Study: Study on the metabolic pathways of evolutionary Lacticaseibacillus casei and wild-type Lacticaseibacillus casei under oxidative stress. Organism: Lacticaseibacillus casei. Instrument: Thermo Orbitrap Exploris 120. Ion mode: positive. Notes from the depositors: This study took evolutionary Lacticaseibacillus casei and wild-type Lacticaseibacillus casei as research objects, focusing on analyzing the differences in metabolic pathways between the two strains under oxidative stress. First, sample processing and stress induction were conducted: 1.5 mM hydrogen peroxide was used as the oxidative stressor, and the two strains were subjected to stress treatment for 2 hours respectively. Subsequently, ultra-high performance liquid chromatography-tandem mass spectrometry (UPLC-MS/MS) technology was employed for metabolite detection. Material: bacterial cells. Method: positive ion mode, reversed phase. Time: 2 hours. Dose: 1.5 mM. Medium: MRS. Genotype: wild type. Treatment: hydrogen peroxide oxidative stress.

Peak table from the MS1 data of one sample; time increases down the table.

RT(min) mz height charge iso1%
2.92 526.2630 1.0e7 1 24
2.92 456.2000 8.3e6 2 65
2.92 526.2425 7.8e6 2 61
2.92 582.2891 7.2e6 - -
2.92 629.7997 6.8e6 1 29
2.92 304.1505 6.5e6 - -
2.92 408.1985 5.3e6 2 29
2.92 724.4108 5.1e6 1 34
2.92 570.2890 4.8e6 - -
2.92 348.1772 3.8e6 2 29
2.92 234.1342 2.8e6 - -
2.92 473.2303 2.8e6 - -
2.92 911.3926 2.1e6 1 56
2.93 654.3024 1.3e7 2 60
2.93 505.7309 1.3e7 2 50
2.93 652.6385 1.1e7 3 99
2.93 343.1977 9.2e6 1 21
2.93 487.2395 6.8e6 3 134
2.93 323.6708 6.5e6 2 32
2.93 730.3572 4.6e6 2 72
2.93 388.2191 3.1e6 - -
2.93 772.3108 2.5e6 - -
2.93 424.5438 2.5e6 3 65
2.93 329.1819 2.2e6 - -
2.93 489.7302 1.0e7 2 54
2.93 489.9811 9.3e6 - -
2.93 573.9488 3.5e6 3 99
2.93 697.3142 2.8e6 - -
2.93 490.4821 2.7e6 - -
2.93 465.7302 2.5e6 2 51
2.93 355.7013 2.0e6 - -
2.93 412.6926 1.9e6 2 62
2.94 276.1556 7.8e6 1 21
2.94 867.3848 5.9e6 1 42
2.94 754.3372 4.4e6 1 44
2.94 563.2830 2.7e6 2 60
2.94 747.8583 2.5e6 2 101
2.94 583.2883 2.4e6 2 57
2.94 333.1726 2.4e6 - -
2.94 379.6934 2.2e6 - -
2.94 291.6660 8.1e6 2 29
2.94 438.7383 5.9e6 2 41
2.94 180.1364 5.3e6 - -
2.94 267.6373 5.1e6 2 22
2.94 122.0965 3.6e6 - -
2.94 703.8379 3.4e6 2 66
2.94 321.1847 3.2e6 2 32
2.94 74.0927 2.5e6 - -
2.94 105.0700 2.4e6 - -
2.94 219.1342 1.0e7 1 10
2.94 306.6532 9.1e6 2 28
2.94 423.2096 5.6e6 2 38
2.94 332.1820 5.1e6 - -
2.94 228.1344 4.9e6 - -
2.94 411.7277 4.8e6 - -
2.94 522.2666 4.7e6 3 81
2.94 315.1482 4.3e6 - -
2.94 568.6170 3.9e6 3 74
2.94 593.7766 3.8e6 2 58
2.94 359.2656 2.7e6 - -
2.94 426.7138 1.9e6 - -
2.95 412.2254 9.0e6 2 40
2.95 312.1920 5.9e6 1 15
2.95 334.1612 5.8e6 1 21
2.95 495.2570 5.1e6 1 23
2.95 597.7914 4.3e6 2 80
2.95 564.7676 3.6e6 2 60
2.95 457.2410 3.2e6 - -
2.95 344.6614 3.2e6 2 37
2.95 211.1078 2.6e6 - -
2.95 371.1992 2.6e6 - -
2.95 335.1879 2.6e6 - -
2.95 286.1401 2.0e6 - -
2.95 695.3442 1.9e6 2 91
2.95 306.6772 1.4e7 2 31
2.95 499.2878 7.2e6 1 27
2.95 632.3168 6.6e6 2 48
2.95 632.0658 5.0e6 2 88
2.95 466.5728 4.6e6 3 56
2.95 373.2086 4.4e6 - -
2.95 391.2199 4.0e6 2 34
2.95 221.6242 3.4e6 - -
2.95 460.7146 3.3e6 2 38
2.95 463.2203 2.9e6 2 37
2.95 204.1364 2.7e6 - -
2.96 622.8076 4.4e6 2 62
2.96 519.2414 4.2e6 1 27
2.96 336.1900 3.2e6 2 54
2.96 300.6711 2.6e6 2 30
2.96 657.9702 2.5e6 3 99
2.96 712.3263 2.2e6 - -
2.96 915.4255 2.1e6 2 100
2.96 769.8578 4.3e6 2 89
2.96 493.9800 2.2e6 - -
2.96 384.1879 2.1e6 - -
2.97 810.3639 6.3e6 1 46
2.97 714.3428 4.6e6 1 35
2.97 399.1933 4.5e6 - -
2.97 215.1391 2.6e6 - -
2.97 306.1452 2.2e6 - -
2.97 514.2441 6.7e6 2 50
2.97 302.1710 6.4e6 - -
2.97 367.1616 4.0e6 - -
2.97 510.1837 3.4e6 - -
2.97 385.2203 3.3e6 - -
2.97 300.2019 2.8e6 - -
2.97 86.0965 2.7e6 - -
2.97 575.2668 2.4e6 2 62
2.97 380.1947 2.4e6 - -
2.97 357.6747 2.0e6 - -
2.98 271.1766 1.5e7 2 26
2.98 519.2295 1.3e7 1 25
2.98 524.7811 1.0e7 2 54
2.98 626.3154 6.9e6 1 42
2.98 679.3538 6.8e6 1 39
2.98 546.2608 3.4e6 2 52
2.98 528.7723 2.5e6 - -
2.98 767.3700 5.4e6 1 39
2.98 375.1877 4.3e6 - -
2.98 418.2014 3.7e6 2 44
2.98 599.7957 3.4e6 - -
2.98 531.9381 3.4e6 3 85
2.98 578.2490 3.2e6 - -
2.98 530.5981 2.4e6 3 71
2.98 516.7649 2.3e6 2 61
2.98 835.3970 1.9e6 1 40
2.99 585.7829 1.5e7 2 67
2.99 290.1713 5.6e6 1 15
2.99 497.2729 2.4e6 - -
2.99 654.8132 2.3e6 2 117
2.99 487.2316 2.1e6 2 67
2.99 332.2183 1.1e7 1 21
2.99 744.6902 1.1e7 3 132
2.99 588.2997 7.3e6 1 26
2.99 339.6641 7.2e6 2 42
2.99 634.3216 5.8e6 2 69
2.99 511.7730 4.6e6 2 55
2.99 528.2791 2.9e6 - -
2.99 556.3088 2.5e6 - -
2.99 294.6530 2.4e6 - -
2.99 833.3725 2.1e6 2 88
3.00 263.6347 7.7e6 - -
3.00 401.2033 6.0e6 1 21
3.00 250.1368 4.8e6 2 28
3.00 368.1753 3.4e6 2 36
3.00 610.7860 3.3e6 2 71
3.00 448.1833 3.2e6 - -
3.00 572.2671 3.0e6 - -
3.00 456.2317 2.8e6 - -
3.00 330.1658 2.7e6 - -
3.00 641.8063 2.7e6 2 82
3.00 266.1606 2.6e6 - -
3.00 461.7173 8.8e6 2 54
3.00 611.6268 5.1e6 3 109
3.00 710.3485 4.0e6 1 41
3.00 600.6045 3.2e6 3 98
3.00 281.1558 2.7e6 - -
3.00 315.1819 2.7e6 - -
3.00 511.7489 2.6e6 2 68
3.00 784.8548 2.5e6 2 77
3.00 298.6796 2.3e6 - -
3.00 520.2458 2.1e6 - -
3.00 485.3590 5.8e6 1 27
3.00 338.1455 5.4e6 2 35
3.00 440.2366 5.1e6 2 63
3.00 712.3640 4.6e6 1 36
3.00 497.7330 4.0e6 2 45
3.00 360.2133 3.9e6 - -
3.00 684.3063 3.0e6 2 52
3.00 823.3644 2.9e6 1 35
3.00 387.1690 2.5e6 - -
3.00 922.4280 2.5e6 1 61
3.00 389.6901 1.9e6 - -
3.01 549.2465 1.1e7 3 75
3.01 728.8372 6.8e6 2 81
3.01 213.1235 5.6e6 - -
3.01 308.1709 2.9e6 - -
3.01 371.2292 4.6e6 - -
3.01 756.3539 4.5e6 - -
3.01 219.1290 3.4e6 - -
3.01 378.5335 3.3e6 3 61
3.01 249.6736 2.9e6 - -
3.01 798.8598 2.4e6 2 101
3.01 320.1821 2.3e6 - -
3.01 440.2519 2.3e6 - -
3.01 564.2776 2.2e6 2 44
3.01 414.2036 2.1e6 - -
3.01 244.6575 2.0e6 - -
3.01 481.2462 1.9e6 2 61
3.02 950.9443 1.5e7 2 92
3.02 469.7149 1.3e7 2 53
3.02 363.7116 1.0e7 2 38
3.02 634.2948 9.3e6 3 112
3.02 800.3816 5.2e6 1 36
3.02 433.5487 4.3e6 3 89
3.02 538.2865 3.6e6 2 73
3.02 267.4816 3.5e6 3 45
3.02 399.2354 3.3e6 - -
3.02 484.7441 3.2e6 - -
3.02 661.8257 3.0e6 2 78
3.02 906.4328 3.0e6 1 45
3.02 823.8670 2.7e6 - -
3.02 600.2878 2.5e6 - -
3.02 550.2486 2.4e6 - -
3.02 570.2891 2.2e6 - -
3.02 433.2099 2.0e6 - -
3.02 617.3219 2.0e6 2 64
3.02 603.2816 1.3e7 1 32
3.02 736.3643 9.7e6 1 38
3.02 453.7198 8.7e6 2 50
3.02 302.1442 8.4e6 2 30
3.02 390.6927 5.8e6 2 39
3.02 368.6856 5.5e6 2 46
3.02 302.2076 4.0e6 - -
3.02 649.8198 3.6e6 2 64
3.02 324.1631 3.4e6 - -
3.02 938.4227 3.3e6 1 46
3.02 811.3965 3.0e6 1 48
3.02 574.2778 2.8e6 - -
3.02 686.8360 2.6e6 2 86
3.02 540.2838 2.6e6 2 51
3.02 868.4129 2.6e6 - -
3.02 568.9401 2.4e6 3 78
3.02 671.9817 2.3e6 3 83
3.02 650.9782 2.2e6 3 101
3.02 438.2446 2.2e6 - -
3.02 690.3354 2.2e6 - -
3.02 389.2036 2.0e6 - -
3.02 315.6950 2.0e6 - -
3.02 534.2696 1.9e6 2 59
3.03 102.0914 1.4e7 - -
3.03 478.2508 5.6e6 2 50
3.03 776.8646 2.9e6 - -
3.03 593.7802 2.7e6 2 65
3.03 720.8411 2.7e6 - -
3.03 756.8476 2.6e6 2 106
3.03 287.6818 1.9e6 - -
3.03 285.1348 1.4e7 1 14
3.03 233.1445 5.0e6 - -
3.03 456.2814 4.0e6 1 21
3.03 539.7436 2.7e6 2 69
3.03 473.2268 2.3e6 2 45
3.03 357.1958 2.0e6 - -
3.04 304.1771 1.3e7 1 16
3.04 650.2884 6.8e6 1 24
3.04 448.2027 5.9e6 2 45
3.04 759.3696 3.2e6 3 107
3.04 617.2786 3.0e6 2 57
3.04 867.4114 2.2e6 2 66
3.04 618.3256 1.4e7 1 34
3.04 783.4369 7.4e6 1 41
3.04 753.8460 6.9e6 2 71
3.04 242.1865 6.5e6 - -
3.04 304.1508 6.3e6 - -
3.04 420.7328 4.9e6 2 44
3.04 669.3214 4.5e6 - -
3.04 508.2573 3.9e6 2 70
3.04 435.2281 3.6e6 2 46
3.04 204.1363 3.4e6 - -
3.04 359.2293 2.6e6 - -
3.04 205.0973 2.5e6 - -
3.04 425.2089 2.3e6 - -
3.04 612.8089 2.2e6 - -
3.04 318.1300 2.1e6 - -
3.04 721.3437 2.1e6 - -
3.04 668.9850 2.1e6 - -
3.04 502.2513 2.0e6 - -
3.04 607.9292 2.0e6 - -
3.05 618.7790 9.0e6 2 63
3.05 911.3897 7.2e6 2 92
3.05 317.6818 6.5e6 2 48
3.05 631.3188 4.9e6 2 64
3.05 424.1718 4.5e6 - -
3.05 439.2251 4.1e6 - -
3.05 655.3245 4.0e6 2 85
3.05 853.4541 4.0e6 1 49
3.05 277.1183 3.6e6 - -
3.05 839.8921 2.6e6 2 59
3.05 723.8553 2.1e6 2 85
3.05 756.3033 2.0e6 2 66
3.05 455.7413 1.9e6 - -
3.05 222.6264 7.3e6 2 35
3.05 338.1772 6.9e6 2 38
3.05 565.7520 6.2e6 2 57
3.05 378.7040 3.4e6 2 45
3.05 505.2328 2.8e6 2 74
3.05 300.1795 2.5e6 - -
3.05 530.2946 2.4e6 - -
3.05 528.2612 2.2e6 2 58
3.05 695.6536 1.9e6 3 73
3.06 383.7200 1.1e7 2 37
3.06 466.7331 5.7e6 2 53
3.06 215.1391 5.1e6 - -
3.06 832.4016 4.9e6 2 79
3.06 587.2839 4.5e6 2 56
3.06 584.7844 4.2e6 2 60
3.06 387.2245 4.0e6 - -
3.06 575.2637 4.0e6 2 41
3.06 533.2512 3.9e6 2 65
3.06 360.6879 3.6e6 2 36
3.06 192.1384 2.1e6 - -
3.06 608.2625 2.1e6 - -
3.06 695.3437 1.3e7 2 78
3.06 633.3167 6.1e6 2 69
3.06 788.3757 3.6e6 2 91
3.06 499.2344 3.4e6 2 36
3.06 157.0973 3.2e6 - -
3.06 545.2570 3.1e6 1 40
3.06 511.2336 2.9e6 2 54
3.06 656.3253 2.9e6 - -
3.06 703.8512 2.1e6 2 51
3.06 496.7439 2.1e6 - -
3.06 330.2028 2.1e6 - -
3.07 343.1979 1.3e7 1 17
3.07 785.3610 6.4e6 2 98
3.07 214.6289 6.1e6 2 20
3.07 499.2574 5.0e6 2 71
3.07 375.1883 4.0e6 - -
3.07 767.3701 3.2e6 2 80
3.07 435.2416 3.1e6 2 59
3.07 462.7200 2.8e6 - -
3.07 468.2334 2.8e6 2 59
3.07 596.3062 2.3e6 - -
3.07 418.6929 2.2e6 - -
3.07 337.1507 2.1e6 - -
3.07 195.1130 1.1e7 1 12
3.07 260.1607 9.6e6 - -
3.07 527.2833 9.4e6 1 26
3.07 432.6965 6.5e6 2 49
3.07 598.3208 4.3e6 1 36
3.07 466.2408 3.0e6 - -
3.07 656.8121 2.6e6 - -
3.07 404.2026 2.3e6 2 49
3.07 342.1718 2.0e6 - -
3.07 615.3111 6.9e6 1 29
3.07 256.8506 5.9e6 3 62
3.07 253.1185 4.8e6 - -
3.07 441.7199 3.3e6 2 37
3.07 611.2797 3.2e6 - -
3.07 507.7565 3.0e6 - -
3.07 318.2025 2.5e6 - -
3.08 472.2410 7.2e6 2 36
3.08 584.3051 6.0e6 1 33
3.08 441.2349 4.4e6 1 24
3.08 600.3003 3.8e6 1 37
3.08 258.1702 3.4e6 - -
3.08 542.7735 3.3e6 2 104
3.08 423.1999 3.2e6 - -
3.08 717.3439 2.9e6 - -
3.08 212.1339 2.9e6 - -
3.08 546.7511 2.7e6 2 65
3.08 561.2892 2.6e6 - -
3.08 774.6983 2.3e6 3 135
3.08 837.4138 2.3e6 - -
3.08 398.2039 2.0e6 - -
3.08 515.2466 4.7e6 1 28
3.08 490.2286 3.6e6 2 69
3.08 730.3377 3.3e6 - -
3.08 203.1392 3.0e6 - -
3.08 352.1508 2.9e6 - -
3.08 345.1450 2.7e6 - -
3.08 235.6706 2.5e6 - -
3.08 381.6932 2.3e6 - -
3.08 253.1422 2.3e6 - -
3.08 171.1130 2.3e6 - -
3.08 373.2449 2.1e6 - -
3.08 419.2115 2.0e6 - -
3.09 280.1295 1.2e7 1 13
3.09 485.3592 1.2e7 1 26
3.09 635.8058 1.2e7 2 64
3.09 346.1979 6.9e6 - -
3.09 585.7830 6.5e6 2 64
3.09 519.2419 6.0e6 1 22
3.09 808.3973 5.2e6 2 65
3.09 294.1453 4.2e6 - -
3.09 339.6643 3.5e6 2 36
3.09 855.3860 3.5e6 1 44
3.09 731.3240 2.8e6 - -
3.09 845.3834 2.7e6 2 70
3.09 309.8228 2.4e6 3 51
3.09 399.2366 2.3e6 - -
3.09 228.1345 2.3e6 - -
3.09 390.6985 2.2e6 - -
3.09 84.9289 2.0e6 - -
3.09 432.2397 2.0e6 - -
3.09 458.2614 1.9e6 - -
3.09 560.9266 3.8e6 3 96
3.09 411.7277 3.2e6 2 48
3.09 854.3980 2.6e6 2 77
3.09 661.3300 2.5e6 2 64
3.09 625.2942 2.3e6 2 82
3.09 780.3922 2.0e6 - -
3.10 696.6603 5.8e6 3 111
3.10 745.8480 4.0e6 2 84
3.10 770.3593 2.6e6 2 64
3.10 630.3102 2.2e6 - -
3.10 759.8604 6.5e6 2 88
3.10 753.8214 5.0e6 2 80
3.10 570.2693 3.4e6 2 53
3.10 377.2039 3.3e6 - -
